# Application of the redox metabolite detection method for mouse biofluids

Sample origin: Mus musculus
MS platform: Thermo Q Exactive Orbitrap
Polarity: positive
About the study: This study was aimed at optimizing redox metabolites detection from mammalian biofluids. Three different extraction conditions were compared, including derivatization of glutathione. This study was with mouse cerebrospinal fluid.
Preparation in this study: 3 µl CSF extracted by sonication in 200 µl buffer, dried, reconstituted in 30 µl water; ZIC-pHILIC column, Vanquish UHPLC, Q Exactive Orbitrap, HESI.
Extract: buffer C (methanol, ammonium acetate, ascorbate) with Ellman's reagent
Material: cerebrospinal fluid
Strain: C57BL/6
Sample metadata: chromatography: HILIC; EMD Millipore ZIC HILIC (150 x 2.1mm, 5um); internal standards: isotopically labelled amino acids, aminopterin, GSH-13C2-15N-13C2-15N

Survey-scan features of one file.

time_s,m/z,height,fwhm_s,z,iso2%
939,139.123,7.1e5,8,-,-
942,114.091,5.1e5,38,-,-
942,135.101,3.9e5,11,-,-
945,74.096,6.8e6,27,-,-
957,135.102,4.0e5,12,-,-
957,123.040,2.7e5,78,-,-
969,74.096,7.2e6,21,-,-
969,139.123,8.5e5,14,-,-
970,182.165,2.7e5,249,-,-
979,135.101,3.8e5,15,-,-
979,339.264,2.5e5,290,1,-
985,135.101,3.7e5,15,-,-
987,114.091,5.6e5,20,-,-
988,74.096,6.0e6,12,-,-
994,139.123,8.2e5,6,-,-
1000,135.101,4.0e5,6,-,-
1002,114.091,5.1e5,11,-,-
1005,135.101,3.5e5,12,-,-
1006,440.943,2.1e5,39,1,-
1008,139.123,7.8e5,12,-,-
1009,414.005,2.1e5,32,-,-
1012,143.040,2.6e5,122,-,-
1017,135.102,3.5e5,11,-,-
1023,139.123,8.6e5,9,-,-
1031,74.096,6.0e6,14,-,-
1031,114.091,5.1e5,9,-,-
1031,135.101,3.7e5,8,-,-
1032,102.128,2.0e5,41,1,-
1044,135.101,3.6e5,20,-,-
1047,74.096,4.4e6,8,-,-
1052,74.096,5.2e6,11,-,-
1052,139.123,7.9e5,23,-,-
1061,74.096,5.8e6,23,1,-
1061,114.091,5.1e5,60,-,-
1070,135.102,3.5e5,18,-,-
1070,198.001,1.5e5,208,-,-
1073,139.123,8.2e5,24,-,-
1077,74.096,4.0e6,11,-,-
1091,139.123,7.5e5,11,-,-
1092,143.040,3.0e5,119,-,-
